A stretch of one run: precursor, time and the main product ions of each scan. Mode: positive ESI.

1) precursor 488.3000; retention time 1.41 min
dominant (above 50% of base peak):
327.2526
minor (4-15%):
471.2716	415.2137	119.0844	127.1118	299.2194	355.2804	488.2945
trace (below 4%):
135.0825	281.1416	299.2381	383.3201	471.2974

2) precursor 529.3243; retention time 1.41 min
dominant (above 50% of base peak):
529.3283
major (15-50%):
469.1492	59.0621
minor (4-15%):
469.1705	409.1775	425.1246
trace (below 4%):
424.9850

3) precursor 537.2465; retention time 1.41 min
dominant (above 50% of base peak):
537.2485
major (15-50%):
59.0633
trace (below 4%):
372.9382	520.1425	484.4027	273.0245	148.0722	214.9502	457.3703	330.9252	147.0658	519.4282

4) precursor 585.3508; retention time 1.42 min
dominant (above 50% of base peak):
585.3533
minor (4-15%):
59.0694	544.1274	171.1545
trace (below 4%):
59.0604

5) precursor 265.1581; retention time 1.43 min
dominant (above 50% of base peak):
265.1587	159.0797
major (15-50%):
131.0855
minor (4-15%):
129.0685	115.0525	133.0637	237.1673	91.0563	116.0584	145.0066
trace (below 4%):
163.0643	145.0550	163.0151

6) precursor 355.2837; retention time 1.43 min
dominant (above 50% of base peak):
355.2835
major (15-50%):
273.1776	127.1140
minor (4-15%):
59.0624	221.1149	338.3314	267.0008	159.1184	133.0633	196.9180	188.1104	167.0916	109.1036
trace (below 4%):
57.0777	57.0715	95.0838	155.1447	133.0723	71.0837	199.0777	81.0738	95.0917

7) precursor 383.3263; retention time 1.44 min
dominant (above 50% of base peak):
383.3315
minor (4-15%):
323.1942	282.1418	325.2807	133.0675
trace (below 4%):
81.0668	323.0018	218.9468	218.9740	208.1100	157.0999	59.0624	363.2554	301.9824	119.0851	257.0089	219.0512	357.0135	155.1420

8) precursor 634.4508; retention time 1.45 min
dominant (above 50% of base peak):
634.4487
minor (4-15%):
617.4199	291.2313	617.4391
trace (below 4%):
221.1366	88.1120	247.2040	133.0875	177.1119	508.1786	491.2934	163.1130	253.1432	89.0609	485.3521	165.0891	335.2630	309.1839	299.1758	87.0426

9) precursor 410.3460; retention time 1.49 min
dominant (above 50% of base peak):
393.3217	410.3436
major (15-50%):
239.1511	89.0609
minor (4-15%):
133.0860	375.1055	369.1974	268.1750	350.1679	151.0931	267.1635	149.0219	150.0272
trace (below 4%):
88.1128	374.2927

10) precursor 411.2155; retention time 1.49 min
dominant (above 50% of base peak):
411.2212	59.0622
major (15-50%):
351.1749	394.3365	135.0789	221.1217	133.0706	277.1433	267.1646
minor (4-15%):
349.1954	149.0903	207.0964	367.2096	89.0569	269.1607	133.1006
trace (below 4%):
240.1456	207.1049

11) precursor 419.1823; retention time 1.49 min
dominant (above 50% of base peak):
419.1823
minor (4-15%):
318.1896	298.9489	326.7103	384.3195	265.1752	149.0219
trace (below 4%):
318.1963	71.0894	257.9658

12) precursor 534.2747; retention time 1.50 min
dominant (above 50% of base peak):
88.1122	534.2761
major (15-50%):
517.2392	377.0926
minor (4-15%):
489.2232	223.0617	517.2041	433.1443

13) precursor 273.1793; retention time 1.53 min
dominant (above 50% of base peak):
273.1789
major (15-50%):
256.2240
minor (4-15%):
88.1147	69.0760	115.0773	113.9521
trace (below 4%):
256.2683	57.0751	71.0866

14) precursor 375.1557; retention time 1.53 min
dominant (above 50% of base peak):
375.1564	173.0572	142.0761
major (15-50%):
157.0995	256.9671
minor (4-15%):
225.0869	216.9478	229.9322	334.0107	141.0686	312.9637	141.0771
trace (below 4%):
157.1215	98.9759

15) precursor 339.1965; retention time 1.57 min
dominant (above 50% of base peak):
189.1261	133.0647
minor (4-15%):
158.9960	256.9622	339.1939	219.0179	98.9759	274.9993
trace (below 4%):
105.0685	274.9779	177.0052

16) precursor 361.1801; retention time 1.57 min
dominant (above 50% of base peak):
240.9873	258.9975	133.0665
major (15-50%):
189.1255	164.0787	163.0749	301.0406	214.9447	239.0211	214.9530	172.9389
minor (4-15%):
98.9755	275.0220

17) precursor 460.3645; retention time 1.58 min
dominant (above 50% of base peak):
299.2198	460.3639	271.1896	355.2803
major (15-50%):
327.2536	443.3275	127.1089	317.1902	316.1814	299.2005
minor (4-15%):
133.0658	378.1750	443.2410	119.0843	399.9705	99.0786	315.1803	71.0897
trace (below 4%):
178.1169	380.3339	363.3204	57.0715	355.2362

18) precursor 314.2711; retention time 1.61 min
dominant (above 50% of base peak):
297.2415
major (15-50%):
279.2312	314.2684
minor (4-15%):
183.1761	251.2350	149.0235	91.0550	150.0251	95.0864	59.0648	121.1003	57.0727	205.0881
trace (below 4%):
233.2249	261.2247	139.1131	92.0595	79.0541	137.1326	191.1419	297.1867	81.0714	123.1128

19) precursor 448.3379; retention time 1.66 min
dominant (above 50% of base peak):
431.2134
major (15-50%):
448.3356	340.2097	348.7235	133.0854
minor (4-15%):
225.0701	365.9772	89.0605	348.7071	177.1223
trace (below 4%):
177.1136	309.1888

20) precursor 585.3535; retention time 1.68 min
dominant (above 50% of base peak):
585.3534
major (15-50%):
553.2557	437.1933	171.1484
minor (4-15%):
59.0630	553.2309	113.0954	553.2933	525.1794	525.2051
trace (below 4%):
473.2639

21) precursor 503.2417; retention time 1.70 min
dominant (above 50% of base peak):
503.2350
major (15-50%):
249.1118	59.0632	119.0850	398.9082
minor (4-15%):
338.9691	420.9447	380.9325	336.8840	256.9655	133.0618	105.0803	383.1896
trace (below 4%):
420.9569	290.9347	105.0690

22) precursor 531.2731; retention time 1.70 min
dominant (above 50% of base peak):
531.2706
major (15-50%):
119.0857	397.2014
minor (4-15%):
469.1460	263.1222	133.0638	454.1375	307.1103	486.3338	411.1791
trace (below 4%):
128.9552	106.0743

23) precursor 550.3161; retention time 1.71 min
dominant (above 50% of base peak):
533.2881
major (15-50%):
119.0854	237.1618
minor (4-15%):
309.1336	413.1977	279.1214	133.0643	297.1296	235.1441	135.0819
trace (below 4%):
256.9628	399.2039	438.1905	435.1741	175.0589	477.2118	437.1926	531.5541

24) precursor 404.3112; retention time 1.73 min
dominant (above 50% of base peak):
296.1830	243.1559
major (15-50%):
133.0858	304.6972	304.7110	243.1248	89.0587	387.1817
minor (4-15%):
309.1987	275.0068	105.0714	404.3059	317.9419	177.1118	177.1230
trace (below 4%):
57.0734

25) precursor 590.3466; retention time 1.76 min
dominant (above 50% of base peak):
590.3394
major (15-50%):
435.1722	88.1132	510.4363	474.1227
minor (4-15%):
229.0024	530.1198	503.2432	493.3947	491.2214	473.2555	441.3253	573.3439
trace (below 4%):
477.2176	119.0842	473.1127	473.1465	449.1418	266.9419	521.0747	491.2464	183.0414	102.1267	119.0503	131.0834

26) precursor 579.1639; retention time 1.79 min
dominant (above 50% of base peak):
579.1677
major (15-50%):
549.1464
minor (4-15%):
561.2645	496.9644	338.9593	117.0110	102.1288	103.1323	229.0002	414.9789	540.1574	523.0900	88.1139	477.2190	279.1216	414.8984	549.1679	549.1778
trace (below 4%):
430.8705	117.0215	456.9416	103.0831	334.8610

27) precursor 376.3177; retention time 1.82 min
dominant (above 50% of base peak):
376.3228	256.9633
minor (4-15%):
274.9711	315.9978	341.2314	341.2809
trace (below 4%):
201.1530	274.9812	141.0888	98.9765	274.9039	172.9416	255.9713	259.1605	259.1707	257.9679	127.1187	123.0871	214.9606	215.1288

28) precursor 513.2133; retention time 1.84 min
dominant (above 50% of base peak):
457.1503
major (15-50%):
513.2135
minor (4-15%):
250.9844
trace (below 4%):
393.1784

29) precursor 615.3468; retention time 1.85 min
dominant (above 50% of base peak):
416.2549	415.2519	615.3438
major (15-50%):
133.0863	177.1117	89.0607	598.4609
minor (4-15%):
134.0896	178.1162	221.1370	372.2318	327.2003	371.2295	265.1653	533.3347
trace (below 4%):
222.1396	59.0630

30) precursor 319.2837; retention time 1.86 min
dominant (above 50% of base peak):
151.0980	89.0659	214.9543
minor (4-15%):
104.9935

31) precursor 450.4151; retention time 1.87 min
dominant (above 50% of base peak):
433.1542	450.4136	88.1131
major (15-50%):
59.0653
minor (4-15%):
433.2099	433.3191	215.1396	377.1003
trace (below 4%):
279.2263	433.2964	433.3522

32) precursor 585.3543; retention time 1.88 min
dominant (above 50% of base peak):
585.3479
major (15-50%):
59.0633
minor (4-15%):
171.1499	113.0956	553.2534	437.1904
trace (below 4%):
480.9494	529.1102	451.2234	288.9565	529.0990	463.1347	69.0475	104.1060	473.2596

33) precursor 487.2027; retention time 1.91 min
dominant (above 50% of base peak):
487.2010
major (15-50%):
219.0558
minor (4-15%):
353.1279

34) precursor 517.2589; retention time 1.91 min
dominant (above 50% of base peak):
356.2861	355.2829	458.2896
major (15-50%):
327.2590	328.2523	517.2567	500.2710
minor (4-15%):
127.1104	119.0873	184.0714	457.2953	510.3580	328.2747	388.1955	133.0590	500.3148	104.1114	114.0980	155.1420
trace (below 4%):
86.0969	105.1114	119.0796	71.0891

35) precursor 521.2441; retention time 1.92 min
dominant (above 50% of base peak):
510.3576	465.1728	259.0146
major (15-50%):
213.0527	473.2721	355.2778	184.0798	104.1097
minor (4-15%):
377.2588	86.1062	433.2859	473.2440	465.2219	409.1726	195.0416	184.0682	147.0211	165.0317	327.2840
trace (below 4%):
57.0704	117.0104	409.1846	327.2521

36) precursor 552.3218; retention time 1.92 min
dominant (above 50% of base peak):
552.3203	88.1129
major (15-50%):
535.2883
minor (4-15%):
371.1056	119.0873	259.0217	59.0648
trace (below 4%):
237.1605

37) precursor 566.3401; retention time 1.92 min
dominant (above 50% of base peak):
102.1286	465.1854	549.2643
major (15-50%):
297.1342	259.0185	279.1201	414.1939	548.2939	307.1123	492.2769	104.1096	549.2015	521.2349	229.0031
minor (4-15%):
133.0638	133.0720	213.0552	119.0859
trace (below 4%):
76.0750	59.0631

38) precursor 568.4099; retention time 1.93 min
dominant (above 50% of base peak):
510.3538
minor (4-15%):
184.0728	568.4066	492.3426
trace (below 4%):
104.1077

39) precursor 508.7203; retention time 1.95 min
dominant (above 50% of base peak):
435.1732
major (15-50%):
491.2274	229.0019	491.2894
minor (4-15%):
183.0392	184.0712	379.1029	104.1077	117.0195	165.0329
trace (below 4%):
159.0202	435.2561	183.0630	147.0151	183.0471

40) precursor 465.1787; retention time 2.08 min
dominant (above 50% of base peak):
465.1778	259.0120
major (15-50%):
213.0496
minor (4-15%):
112.9984	195.0380	117.0094	147.0172	282.0545	165.0365	448.2189
trace (below 4%):
409.1095	235.1450	215.0798	283.0445	404.9992

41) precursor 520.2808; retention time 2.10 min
dominant (above 50% of base peak):
503.2550
major (15-50%):
447.1908	313.1210
minor (4-15%):
520.2785	171.1180	283.1068	257.0586
trace (below 4%):
227.0430	133.0649	391.1330	369.1828	433.1418	369.2032	433.1629

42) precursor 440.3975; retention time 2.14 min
dominant (above 50% of base peak):
240.1517	423.3588	241.1544	239.1495
major (15-50%):
133.0857	89.0610
minor (4-15%):
134.0896	135.0912	90.0635	177.1130	179.1178	178.1172	91.0638	196.1274
trace (below 4%):
423.2425	405.2780	341.3067	151.0958	198.9901

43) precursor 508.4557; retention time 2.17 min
dominant (above 50% of base peak):
491.2198	435.1591	379.0939
major (15-50%):
434.1593	378.0934	508.4590	323.0345	88.1139	322.0263
minor (4-15%):
377.0896	321.0286	337.1815	433.1635	279.1156	336.1781
trace (below 4%):
322.0486	147.0186	148.0263	453.1786	273.2084	216.1488	489.6790

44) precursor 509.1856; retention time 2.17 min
dominant (above 50% of base peak):
509.1848
major (15-50%):
453.1200
minor (4-15%):
492.2354	321.0311	379.0992	380.1045	397.0544	323.0339	468.1521	435.1632	378.0828	241.0544	279.1120
trace (below 4%):
295.1860	281.1214	491.2076	223.0499	335.1766	436.1766	223.0657

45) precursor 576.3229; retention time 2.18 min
dominant (above 50% of base peak):
576.3235
major (15-50%):
88.1131	531.2760
minor (4-15%):
119.0864
trace (below 4%):
263.1272	397.2010	411.1842	133.0657	574.4784	307.1192	199.1151

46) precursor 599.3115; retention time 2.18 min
dominant (above 50% of base peak):
599.3092	531.2754
minor (4-15%):
119.0857	69.0468	397.1984	531.3129	133.0664	477.1418	411.1829	263.1258	493.1560	495.1538
trace (below 4%):
91.0589	582.2441	539.1709	237.1644	513.1605	111.0975	307.1146	235.1560	537.1721	435.1706	219.1740

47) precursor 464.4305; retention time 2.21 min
dominant (above 50% of base peak):
464.4275	88.1132
major (15-50%):
447.1132
minor (4-15%):
171.1371	429.3311	223.1204	256.9717	255.9682
trace (below 4%):
447.3564	431.0861

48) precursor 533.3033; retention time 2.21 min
dominant (above 50% of base peak):
119.0861
major (15-50%):
120.0892	237.1630	133.0638
minor (4-15%):
399.2038	134.0669	264.1233	121.0919	236.1471	263.1258	280.1212	398.1952	135.0751	413.1870	309.1318
trace (below 4%):
235.1479	117.0725	59.0626	261.1138	238.1650	372.2462	279.1202	308.1187	515.1939	195.1194	235.1060	105.0687	243.1000

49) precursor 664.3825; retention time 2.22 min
dominant (above 50% of base peak):
664.3773	647.3584
major (15-50%):
535.2319
minor (4-15%):
647.2169	591.2892	553.2481	517.2176	513.1423	295.1142	531.2820
trace (below 4%):
119.0519	119.0846	647.4479	517.2462	105.0686	407.2342	629.3421	134.1143	531.2560	527.2980

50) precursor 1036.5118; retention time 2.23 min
dominant (above 50% of base peak):
531.2718
major (15-50%):
548.2976	1036.5011
minor (4-15%):
397.1992	119.0863	411.1786
trace (below 4%):
307.1107	235.1503

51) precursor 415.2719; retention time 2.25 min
dominant (above 50% of base peak):
295.1932
major (15-50%):
313.2036	355.2143
minor (4-15%):
296.1995	373.2267
trace (below 4%):
373.2450	314.2072	119.0861

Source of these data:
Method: positive mode
Run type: pooled QC
Project: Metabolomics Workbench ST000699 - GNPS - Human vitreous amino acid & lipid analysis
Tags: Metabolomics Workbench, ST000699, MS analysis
